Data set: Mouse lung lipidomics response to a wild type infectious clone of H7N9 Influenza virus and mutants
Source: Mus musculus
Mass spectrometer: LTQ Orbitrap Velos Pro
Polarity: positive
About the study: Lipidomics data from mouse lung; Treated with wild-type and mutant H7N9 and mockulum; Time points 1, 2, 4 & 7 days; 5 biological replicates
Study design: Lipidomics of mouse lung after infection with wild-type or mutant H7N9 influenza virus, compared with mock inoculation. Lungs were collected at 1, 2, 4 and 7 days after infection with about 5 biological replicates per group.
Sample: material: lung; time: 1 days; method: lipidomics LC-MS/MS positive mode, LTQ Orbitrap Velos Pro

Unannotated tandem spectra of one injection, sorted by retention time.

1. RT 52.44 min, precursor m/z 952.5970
338.1948 | 131; 342.2632 | 206; 353.0994 | 457; 354.0662 | 148; 518.1401 | 128; 527.6258 | 115; 603.5562 | 117; 702.5271 | 600; 734.6814 | 215; 854.7610 | 119; 873.8152 | 128; 892.6672 | 365; 893.5951 | 182; 916.7863 | 143; 920.5558 | 282; 934.1095 | 292; 934.7941 | 1000; 936.1624 | 200

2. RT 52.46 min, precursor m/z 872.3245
184.0983 | 390; 479.3599 | 159; 502.5047 | 326; 503.3628 | 238; 611.7108 | 139; 612.7534 | 175; 615.3261 | 264; 616.3744 | 180; 628.6591 | 129; 687.8020 | 757; 796.7511 | 251; 797.7123 | 131; 811.7633 | 399; 812.6115 | 1000; 813.6658 | 242; 836.8217 | 146; 853.9287 | 283; 854.7590 | 941

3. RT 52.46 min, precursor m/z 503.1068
147.0656 | 63; 149.0447 | 1000; 163.0154 | 36; 167.0553 | 193; 221.0835 | 200; 239.0939 | 98; 262.0473 | 31; 264.2679 | 254; 280.2624 | 52; 281.0509 | 536; 299.0615 | 768; 326.9646 | 152; 341.0169 | 128; 344.9758 | 418; 359.0270 | 129; 415.0364 | 280; 443.2543 | 138; 444.2584 | 51

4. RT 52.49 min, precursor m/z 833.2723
184.0525 | 1000; 185.1122 | 53; 355.0651 | 115; 356.0463 | 33; 472.5416 | 71; 504.2668 | 43; 506.2647 | 42; 648.5653 | 50; 649.6288 | 73; 650.5055 | 55; 668.1616 | 42; 732.6290 | 46; 772.4565 | 131; 773.5725 | 864; 774.6737 | 157; 814.6230 | 94; 815.5782 | 113

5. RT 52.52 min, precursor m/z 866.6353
650.4204 | 118; 679.6036 | 97; 680.6636 | 73; 681.6569 | 1000; 683.3926 | 79; 714.0251 | 55; 725.6847 | 129; 729.3271 | 71; 768.7050 | 61; 781.6428 | 532; 784.7522 | 137; 803.5669 | 95; 806.7189 | 184; 807.5930 | 164; 808.7622 | 336; 830.6154 | 63; 848.6498 | 323; 849.7269 | 68

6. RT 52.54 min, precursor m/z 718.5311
184.0111 | 138; 549.5302 | 85; 575.5781 | 103; 576.5861 | 141; 577.5382 | 1000; 578.1845 | 46

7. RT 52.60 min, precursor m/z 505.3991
184.0120 | 201; 193.1956 | 77; 281.1709 | 331; 282.0682 | 316; 283.1491 | 577; 284.1293 | 76; 417.1116 | 184; 442.3555 | 87; 445.3320 | 195; 446.5439 | 131; 447.5117 | 165; 459.4907 | 120; 460.3341 | 535; 469.4730 | 96; 487.4381 | 1000; 488.3745 | 338; 489.2131 | 160; 497.0735 | 238

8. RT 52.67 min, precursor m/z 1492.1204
732.6420 | 515; 733.6494 | 852; 734.6265 | 569; 746.6848 | 76; 747.6801 | 106; 748.6306 | 98; 758.6584 | 722; 759.6798 | 1000; 760.6447 | 633; 772.6446 | 102; 773.6532 | 134; 774.7454 | 76; 916.7111 | 42; 917.6642 | 46; 942.6967 | 45; 943.6984 | 55; 1433.2937 | 93

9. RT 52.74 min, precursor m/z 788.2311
120.9661 | 255; 164.0082 | 407; 184.0732 | 1000; 185.0766 | 63; 339.2897 | 91; 463.2216 | 46; 603.5337 | 98; 625.5179 | 208; 647.4999 | 904; 665.5090 | 44; 745.4775 | 93

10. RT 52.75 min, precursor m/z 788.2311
184.0552 | 128; 355.1054 | 94; 371.1335 | 109; 429.1773 | 49; 445.1616 | 65; 603.6605 | 234; 647.6091 | 1000; 665.6226 | 81; 744.9845 | 69; 745.5983 | 914

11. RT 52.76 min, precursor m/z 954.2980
281.1623 | 238; 340.9664 | 132; 355.1292 | 582; 356.1292 | 367; 357.0870 | 436; 371.0583 | 222; 372.1754 | 180; 373.2211 | 331; 429.0550 | 658; 430.1541 | 548; 431.1071 | 1000; 445.1053 | 126; 446.2141 | 132; 447.1900 | 160; 630.7957 | 231; 890.0237 | 181; 891.1764 | 770; 936.8204 | 173

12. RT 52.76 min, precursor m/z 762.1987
164.0083 | 38; 184.0732 | 1000; 185.0768 | 310; 186.0776 | 225; 621.4843 | 92

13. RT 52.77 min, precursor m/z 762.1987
184.0515 | 1000; 185.0070 | 386; 186.0404 | 269; 187.0203 | 42; 355.1836 | 157; 356.0835 | 86; 357.0664 | 161; 371.0970 | 192; 372.1057 | 115; 373.1080 | 193; 429.1143 | 47; 430.1012 | 34; 431.1154 | 67; 445.1681 | 59; 446.1713 | 44; 447.1973 | 124; 621.5535 | 303; 719.5387 | 302

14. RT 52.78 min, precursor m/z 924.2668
280.9697 | 98; 341.0046 | 117; 355.1156 | 245; 371.1393 | 71; 429.1438 | 379; 445.1388 | 108; 478.3144 | 50; 504.3918 | 81; 519.3315 | 47; 526.3478 | 107; 552.3834 | 68; 577.3826 | 40; 651.2056 | 40; 722.6794 | 37; 865.9696 | 36; 887.9337 | 118; 889.1887 | 1000; 906.3197 | 76

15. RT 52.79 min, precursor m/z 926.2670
253.0263 | 36; 355.1557 | 154; 356.0720 | 35; 357.1761 | 81; 371.3107 | 76; 373.1729 | 50; 429.1686 | 179; 430.0943 | 39; 431.1919 | 150; 445.1269 | 51; 446.0290 | 45; 447.1683 | 59; 504.3107 | 50; 780.6516 | 266; 866.7833 | 77; 890.1311 | 127; 891.3684 | 1000; 908.6907 | 81

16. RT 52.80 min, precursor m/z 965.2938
442.7640 | 176; 579.7328 | 198; 627.7361 | 177; 655.5172 | 176; 658.7250 | 204; 743.3926 | 280; 782.7286 | 598; 790.4988 | 183; 797.4862 | 221; 851.7190 | 197; 856.1000 | 210; 876.0684 | 167; 876.7556 | 362; 883.8179 | 219; 891.6876 | 180; 907.8201 | 230; 947.7552 | 1000; 955.3212 | 169

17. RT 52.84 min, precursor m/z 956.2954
283.3460 | 136; 343.1429 | 182; 355.2228 | 352; 356.1066 | 307; 357.1511 | 583; 371.1678 | 297; 372.1507 | 227; 373.1906 | 271; 429.1571 | 650; 430.1420 | 658; 431.1560 | 1000; 432.0889 | 266; 433.1518 | 378; 445.1926 | 139; 505.1695 | 192; 579.3779 | 136; 892.4250 | 199; 893.2793 | 541

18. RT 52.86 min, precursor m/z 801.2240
183.9999 | 1000; 309.3397 | 72; 478.3767 | 82; 616.5852 | 125; 618.5901 | 151; 629.6525 | 672; 630.6172 | 366; 659.5902 | 530; 660.6482 | 352; 673.7803 | 94; 741.5098 | 449; 742.6449 | 530; 743.6562 | 158; 757.6444 | 196; 758.6708 | 103; 782.7251 | 524; 783.6473 | 632; 784.5353 | 104

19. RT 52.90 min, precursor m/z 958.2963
270.0189 | 202; 344.9895 | 234; 355.1643 | 341; 356.1423 | 324; 358.2653 | 311; 361.1920 | 253; 375.0286 | 271; 399.2683 | 209; 430.2443 | 351; 431.1455 | 1000; 432.4732 | 294; 433.3162 | 450; 448.0531 | 209; 482.2164 | 200; 508.1498 | 270; 666.5882 | 260; 804.5229 | 275; 895.1979 | 964

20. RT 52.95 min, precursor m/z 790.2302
184.1149 | 153; 355.1313 | 59; 357.1337 | 42; 371.1085 | 46; 373.1576 | 48; 447.1502 | 34; 503.0374 | 62; 605.6345 | 755; 648.6592 | 184; 649.5726 | 1000; 741.2307 | 71; 746.5493 | 155; 747.5939 | 37

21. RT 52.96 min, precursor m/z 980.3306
281.0708 | 353; 341.4116 | 418; 429.1918 | 595; 503.1862 | 413; 682.5612 | 388; 694.5807 | 243; 698.2690 | 411; 821.9541 | 358; 866.9869 | 267; 881.9857 | 322; 899.3851 | 320; 924.7057 | 350; 936.9973 | 511; 944.5358 | 1000; 945.5742 | 367; 952.7944 | 247; 962.2133 | 580; 962.9714 | 390

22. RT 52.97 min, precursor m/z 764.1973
95.0855 | 65; 120.9663 | 241; 164.0082 | 286; 184.0732 | 1000; 185.0766 | 136; 186.0779 | 140; 225.0591 | 78; 285.0103 | 61; 287.0070 | 114; 313.2739 | 53; 355.0695 | 95; 356.0710 | 104; 357.0671 | 205; 358.0653 | 73; 361.0233 | 68; 601.5193 | 217; 622.4904 | 170; 623.5007 | 533

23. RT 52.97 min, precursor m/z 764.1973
355.1234 | 49; 356.1249 | 48; 357.0093 | 122; 358.1321 | 46; 358.9977 | 56; 371.0732 | 59; 372.0770 | 58; 373.0811 | 146; 374.0672 | 69; 375.0184 | 61; 447.1160 | 79; 448.0651 | 50; 449.1743 | 61; 622.5399 | 57; 623.5413 | 1000; 624.2963 | 46; 720.4863 | 57; 721.5045 | 130

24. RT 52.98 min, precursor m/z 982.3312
267.0380 | 1000; 281.1477 | 885; 325.2836 | 377; 341.0402 | 764; 399.2768 | 518; 401.1842 | 391; 429.2747 | 524; 438.5009 | 321; 445.1405 | 869; 505.3421 | 441; 579.2139 | 423; 804.7478 | 562; 866.1134 | 311; 924.2892 | 757; 937.2240 | 418; 938.3285 | 497; 964.9258 | 562; 982.3365 | 825

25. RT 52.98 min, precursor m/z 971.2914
269.0216 | 143; 429.1624 | 169; 445.1577 | 290; 448.2870 | 181; 478.3540 | 248; 584.2301 | 184; 683.6891 | 215; 703.6716 | 220; 735.4604 | 151; 749.2466 | 586; 750.6589 | 133; 823.2421 | 156; 827.1571 | 179; 910.8188 | 143; 911.9857 | 170; 935.8839 | 161; 953.1636 | 245; 955.2930 | 1000

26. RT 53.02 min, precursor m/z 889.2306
283.0002 | 164; 629.6313 | 278; 703.7208 | 424; 704.5908 | 397; 742.4534 | 388; 801.5175 | 264; 804.5802 | 1000; 806.6714 | 542; 807.5662 | 439; 827.6294 | 198; 828.7520 | 208; 829.6362 | 255; 830.6266 | 611; 831.5811 | 444; 843.8591 | 170; 853.8374 | 179; 870.7899 | 432; 871.7810 | 413

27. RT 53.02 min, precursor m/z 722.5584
184.0733 | 1000; 185.0769 | 254; 186.0776 | 115

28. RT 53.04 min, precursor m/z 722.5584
183.9971 | 1000; 184.9700 | 301; 185.9724 | 131; 362.2288 | 131; 364.2376 | 46; 598.5452 | 267; 704.5277 | 35

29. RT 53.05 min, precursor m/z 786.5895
184.0316 | 1000; 185.0462 | 264; 186.0411 | 96; 645.5087 | 65; 743.5428 | 72; 786.5914 | 113

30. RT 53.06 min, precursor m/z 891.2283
501.4851 | 101; 705.6406 | 156; 706.6270 | 795; 719.5076 | 94; 739.5762 | 114; 745.5540 | 110; 755.7828 | 117; 780.6443 | 326; 805.8455 | 202; 806.6230 | 1000; 809.6624 | 90; 828.6351 | 148; 830.7761 | 118; 831.5544 | 201; 832.6536 | 342; 835.5455 | 476; 872.8418 | 203; 873.8121 | 539

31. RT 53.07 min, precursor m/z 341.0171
324.9871 | 625; 341.0181 | 1000

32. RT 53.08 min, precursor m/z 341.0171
73.0162 | 30; 281.1519 | 42; 323.2877 | 40; 324.9543 | 1000; 341.0157 | 724

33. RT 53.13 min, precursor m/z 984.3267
283.1504 | 527; 355.0729 | 938; 362.2246 | 454; 371.1962 | 460; 372.1963 | 508; 507.2626 | 469; 603.6328 | 401; 625.5972 | 455; 699.2271 | 402; 754.5686 | 386; 780.6949 | 485; 899.6556 | 467; 925.8182 | 898; 940.7433 | 417; 955.9116 | 426; 966.0156 | 466; 966.9728 | 1000; 969.9827 | 566

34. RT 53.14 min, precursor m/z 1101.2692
382.3141 | 318; 502.3500 | 299; 511.7713 | 346; 519.3354 | 323; 582.6307 | 265; 660.5052 | 233; 722.5646 | 350; 733.5168 | 313; 742.6332 | 510; 758.7241 | 427; 764.8728 | 310; 780.6989 | 819; 919.6888 | 261; 960.9591 | 463; 1042.5552 | 268; 1043.8801 | 288; 1084.0865 | 1000; 1084.8683 | 504

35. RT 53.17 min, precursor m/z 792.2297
184.0150 | 639; 184.9975 | 103; 551.3366 | 54; 606.5724 | 106; 612.7318 | 33; 650.6282 | 235; 651.5698 | 1000; 652.4714 | 30

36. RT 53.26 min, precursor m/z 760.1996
184.0927 | 1000; 185.0683 | 171; 355.0937 | 96; 371.1426 | 119

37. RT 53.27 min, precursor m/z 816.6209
183.9993 | 239; 579.0752 | 107; 629.6298 | 38; 630.6095 | 85; 631.6265 | 1000; 651.0778 | 50; 675.5767 | 696; 711.1841 | 38; 757.5883 | 73; 758.6271 | 773; 797.8820 | 40; 798.6732 | 190; 799.7372 | 31

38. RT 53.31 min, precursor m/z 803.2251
184.0068 | 633; 382.2407 | 183; 383.3129 | 161; 548.3781 | 182; 563.0179 | 183; 564.1929 | 311; 618.6616 | 314; 661.5957 | 183; 662.7042 | 284; 675.2164 | 160; 677.7090 | 248; 679.5433 | 283; 743.5248 | 584; 744.6398 | 768; 745.6755 | 205; 759.5829 | 255; 784.6089 | 763; 785.6555 | 1000

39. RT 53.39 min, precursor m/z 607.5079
279.2179 | 544; 495.2932 | 75; 551.3269 | 1000; 589.4955 | 141; 590.4694 | 44

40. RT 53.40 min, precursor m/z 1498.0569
559.4897 | 236; 607.6929 | 507; 623.5027 | 215; 706.5542 | 841; 707.7827 | 384; 716.6339 | 382; 727.5493 | 345; 728.6908 | 348; 735.6965 | 222; 736.6460 | 332; 749.7253 | 368; 750.4337 | 284; 791.6927 | 525; 792.6006 | 1000; 808.8143 | 227; 978.2327 | 245; 1114.0311 | 214; 1437.9990 | 217

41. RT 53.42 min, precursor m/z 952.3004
249.1161 | 77; 266.9113 | 79; 281.0891 | 334; 297.0485 | 54; 341.0684 | 381; 354.9970 | 1000; 371.1133 | 360; 429.0197 | 996; 445.0759 | 444; 503.1585 | 294; 519.2853 | 114; 593.2578 | 117; 649.7904 | 63; 650.9501 | 70; 706.5697 | 62; 807.0587 | 60; 889.1990 | 622; 917.7300 | 59

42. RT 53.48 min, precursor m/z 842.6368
184.0668 | 48; 305.9974 | 58; 544.4609 | 31; 655.6665 | 95; 656.6612 | 125; 657.6543 | 1000; 659.6636 | 61; 701.5878 | 228; 782.6166 | 66; 783.5037 | 337; 784.6949 | 59; 810.7113 | 42; 824.7295 | 135

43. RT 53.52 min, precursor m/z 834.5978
183.9796 | 1000; 548.3367 | 62; 549.3636 | 51; 589.5966 | 37; 590.5917 | 131; 649.5435 | 164; 747.5166 | 73; 774.6365 | 32; 775.5751 | 31; 776.6858 | 33; 789.6011 | 44

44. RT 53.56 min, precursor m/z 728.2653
355.1104 | 37; 371.1511 | 39; 445.1741 | 50; 487.2858 | 413; 488.2672 | 131; 545.5713 | 91; 547.6764 | 79; 565.6431 | 37; 607.5703 | 76; 608.5861 | 54; 629.6101 | 1000; 630.5646 | 694; 668.5371 | 150; 669.5320 | 691; 710.6429 | 49

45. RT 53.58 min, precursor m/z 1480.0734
720.7023 | 617; 721.6350 | 1000; 722.7173 | 362; 732.6150 | 205; 733.7139 | 131; 734.6658 | 124; 735.6869 | 57; 736.7280 | 91; 746.8292 | 160; 747.8220 | 222; 748.6776 | 126; 758.7466 | 643; 759.6841 | 829; 760.7123 | 574; 773.7057 | 133; 774.6832 | 141; 1173.0507 | 71; 1421.1885 | 94

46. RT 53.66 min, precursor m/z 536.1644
147.0657 | 56; 149.0449 | 579; 167.0554 | 114; 221.0843 | 134; 223.0635 | 117; 225.0430 | 43; 239.0949 | 64; 281.0513 | 821; 299.0619 | 1000; 326.9659 | 70; 341.0181 | 113; 344.9765 | 241; 359.0288 | 160; 415.0369 | 485

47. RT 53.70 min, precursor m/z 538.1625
149.0450 | 909; 150.0437 | 123; 151.0417 | 254; 167.0555 | 190; 221.0843 | 145; 223.0657 | 125; 281.0515 | 689; 282.0517 | 319; 283.0486 | 778; 299.0620 | 830; 300.0625 | 393; 301.0592 | 1000; 343.0158 | 161; 344.9762 | 129; 346.9744 | 314; 361.0264 | 209; 416.0373 | 137; 417.0353 | 864

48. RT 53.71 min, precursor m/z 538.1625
281.0818 | 106; 282.0589 | 58; 283.0294 | 138; 504.1682 | 31; 505.1669 | 428; 520.4340 | 119; 521.1535 | 1000; 521.7983 | 47

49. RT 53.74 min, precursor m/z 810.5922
183.9950 | 1000; 184.9713 | 166; 185.9402 | 41; 222.0070 | 76; 625.5425 | 40; 709.6130 | 48; 750.5240 | 46; 751.5493 | 41

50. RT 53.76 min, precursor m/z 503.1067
147.0657 | 96; 149.0449 | 1000; 167.0553 | 191; 221.0842 | 209; 239.0950 | 106; 281.0512 | 639; 299.0618 | 790; 326.9655 | 109; 341.0173 | 127; 344.9761 | 443; 359.0283 | 180; 415.0367 | 407

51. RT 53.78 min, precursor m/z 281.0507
123.1470 | 92; 149.1686 | 113; 155.1358 | 119; 165.1612 | 127; 167.1614 | 117; 193.0708 | 264; 197.2272 | 59; 207.0490 | 82; 221.0223 | 122; 235.1364 | 192; 238.1755 | 78; 239.1522 | 84; 245.2469 | 193; 253.1948 | 74; 262.1499 | 118; 263.1863 | 1000; 264.1100 | 179; 281.0498 | 807

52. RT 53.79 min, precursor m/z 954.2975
269.1465 | 156; 281.1507 | 194; 341.0082 | 138; 355.1178 | 346; 356.1066 | 283; 357.0418 | 439; 371.2372 | 403; 373.1672 | 167; 429.0175 | 1000; 431.1570 | 545; 445.1771 | 202; 447.1747 | 216; 503.3943 | 143; 519.1046 | 168; 621.5917 | 218; 792.6394 | 251; 891.2863 | 806; 935.9091 | 277

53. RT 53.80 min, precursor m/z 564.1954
251.2241 | 68; 346.2163 | 133; 423.1086 | 193; 445.2050 | 431; 461.1713 | 107; 476.0793 | 377; 487.1079 | 101; 501.1511 | 133; 503.3546 | 119; 504.3687 | 357; 507.4419 | 92; 510.4050 | 76; 519.1132 | 448; 519.7509 | 83; 528.5422 | 84; 545.5481 | 512; 546.4895 | 1000; 547.4305 | 621

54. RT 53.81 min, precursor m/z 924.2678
281.2757 | 235; 355.0306 | 237; 429.0686 | 458; 467.2677 | 184; 478.5831 | 250; 519.3839 | 195; 552.3943 | 170; 564.5509 | 226; 780.6724 | 659; 848.7007 | 207; 861.2988 | 261; 864.6536 | 246; 880.8925 | 183; 886.9146 | 170; 889.2788 | 1000; 892.5898 | 298; 905.8663 | 385; 906.7761 | 353

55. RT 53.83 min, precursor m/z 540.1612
149.0448 | 664; 150.0436 | 157; 151.0415 | 457; 281.0511 | 191; 282.0516 | 236; 283.0482 | 744; 284.0484 | 231; 285.0454 | 312; 299.0615 | 267; 300.0620 | 273; 301.0588 | 1000; 302.0597 | 301; 303.0559 | 405; 346.9735 | 190; 348.9708 | 176; 417.0339 | 258; 418.0339 | 193; 419.0322 | 685

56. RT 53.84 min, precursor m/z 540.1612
283.0771 | 111; 284.0840 | 38; 285.0654 | 50; 507.1470 | 337; 522.2663 | 48; 523.1857 | 1000

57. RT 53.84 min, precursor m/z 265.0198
100.1091 | 108; 127.0504 | 64; 135.0344 | 144; 141.1832 | 85; 148.9951 | 93; 151.1284 | 264; 155.0456 | 113; 165.1013 | 157; 167.1705 | 148; 168.9773 | 108; 183.2344 | 95; 204.0585 | 98; 209.1307 | 224; 221.9737 | 155; 223.0529 | 346; 237.2166 | 115; 246.2610 | 264; 247.1553 | 1000

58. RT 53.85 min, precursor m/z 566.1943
177.0184 | 136; 246.2203 | 66; 251.0668 | 85; 311.0966 | 1000; 312.1763 | 74; 425.2489 | 89; 436.2533 | 75; 478.2299 | 137; 485.4086 | 101; 503.2639 | 108; 506.4413 | 81; 510.1283 | 93; 521.3704 | 534; 522.4357 | 102; 547.3965 | 235; 548.4708 | 232; 549.4298 | 102; 557.5217 | 78

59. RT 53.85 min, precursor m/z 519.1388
147.0656 | 64; 149.0448 | 714; 167.0552 | 138; 221.0840 | 149; 223.0631 | 80; 225.0420 | 77; 239.0949 | 63; 281.0512 | 899; 299.0617 | 1000; 326.9663 | 112; 341.0170 | 105; 344.9761 | 374; 359.0288 | 157; 415.0361 | 239

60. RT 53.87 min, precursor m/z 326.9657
98.9844 | 15; 296.9153 | 7; 311.9409 | 16; 326.9653 | 1000

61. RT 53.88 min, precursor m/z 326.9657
135.1502 | 31; 137.0934 | 41; 144.9619 | 42; 163.1800 | 41; 174.9235 | 117; 179.1416 | 31; 238.2161 | 31; 250.9675 | 1000; 269.1153 | 43; 281.2242 | 55; 290.3021 | 49; 295.1844 | 64; 309.2821 | 194

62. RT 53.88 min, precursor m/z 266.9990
100.9003 | 410; 120.9385 | 479; 202.9052 | 448; 210.0736 | 427; 211.1473 | 1000; 238.1361 | 479; 248.2578 | 490; 258.9247 | 515

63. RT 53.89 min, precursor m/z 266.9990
109.0308 | 78; 153.1151 | 78; 165.1542 | 178; 169.0943 | 265; 184.1779 | 215; 185.0584 | 132; 191.2063 | 147; 192.9371 | 138; 197.0645 | 168; 199.2286 | 80; 203.2025 | 189; 207.0839 | 112; 211.1081 | 1000; 221.1724 | 140; 225.1676 | 281; 239.2940 | 79; 249.1462 | 935; 256.9597 | 96

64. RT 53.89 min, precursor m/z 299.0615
152.1143 | 96; 153.1808 | 101; 164.0956 | 84; 183.1225 | 87; 190.8112 | 91; 199.0525 | 308; 211.1025 | 149; 215.1780 | 122; 227.9867 | 84; 239.1956 | 216; 243.0422 | 142; 253.1583 | 702; 254.1568 | 412; 263.2468 | 292; 279.3382 | 86; 281.2026 | 1000; 282.2750 | 219; 283.0732 | 352

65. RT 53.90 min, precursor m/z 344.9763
123.0145 | 131; 136.1089 | 88; 225.0892 | 103; 240.9764 | 154; 244.1319 | 75; 251.1997 | 117; 253.1958 | 79; 259.1733 | 100; 281.2015 | 250; 282.2091 | 294; 284.1818 | 343; 287.1377 | 88; 299.2359 | 866; 300.1538 | 670; 303.0629 | 809; 309.2379 | 138; 327.1721 | 1000; 328.2698 | 150

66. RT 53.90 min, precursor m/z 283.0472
254.9602 | 6; 266.0195 | 20; 267.0166 | 56; 268.9972 | 7; 283.0483 | 1000

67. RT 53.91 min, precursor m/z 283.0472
136.9926 | 42; 138.1061 | 59; 141.9271 | 51; 153.1853 | 75; 158.9819 | 62; 171.0938 | 52; 187.9775 | 44; 199.2352 | 68; 205.8128 | 150; 209.2080 | 86; 213.1989 | 72; 223.2021 | 53; 235.2978 | 55; 237.2280 | 190; 241.2759 | 77; 265.2703 | 1000; 266.3026 | 131; 267.0698 | 280

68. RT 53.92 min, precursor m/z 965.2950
299.2698 | 179; 596.0211 | 161; 673.5446 | 194; 715.6182 | 217; 760.8887 | 190; 781.7753 | 290; 794.0565 | 254; 807.7126 | 193; 812.4818 | 167; 880.7065 | 176; 883.8326 | 152; 884.7432 | 197; 905.5786 | 206; 921.9517 | 201; 929.9888 | 527; 932.6686 | 209; 933.4482 | 175; 947.8702 | 1000

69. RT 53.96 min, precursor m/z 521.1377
281.0208 | 232; 282.0308 | 129; 283.0091 | 332; 476.3495 | 47; 502.5315 | 82; 503.5499 | 60; 505.0801 | 1000; 505.7348 | 39

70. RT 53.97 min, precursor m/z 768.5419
183.9962 | 294; 184.9705 | 61; 585.5884 | 70; 625.5845 | 37; 626.6492 | 67; 627.5745 | 1000; 709.5090 | 426; 768.5413 | 87

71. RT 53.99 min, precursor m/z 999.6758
468.3546 | 58; 686.5067 | 35; 718.3562 | 134; 904.5033 | 43; 935.9974 | 173; 936.6625 | 1000; 967.6887 | 147; 981.6886 | 71

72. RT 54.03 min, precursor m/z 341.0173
97.1133 | 78; 123.1121 | 63; 149.1312 | 45; 179.0088 | 76; 193.1670 | 83; 235.2791 | 45; 253.2748 | 62; 267.2489 | 68; 267.9362 | 74; 281.2380 | 246; 285.2300 | 79; 296.2639 | 44; 299.1823 | 106; 305.3136 | 109; 318.7542 | 70; 323.3835 | 431; 324.9458 | 1000; 326.0154 | 504

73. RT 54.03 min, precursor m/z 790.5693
184.0067 | 709; 550.3356 | 95; 605.5739 | 1000; 606.3574 | 41; 649.5402 | 357; 730.5283 | 127; 731.5112 | 79; 732.5713 | 32; 747.5433 | 51

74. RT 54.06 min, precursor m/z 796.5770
183.9732 | 739; 412.2301 | 59; 505.2387 | 37; 655.5621 | 246; 673.5144 | 108; 737.4794 | 62; 753.5288 | 1000; 796.5787 | 48
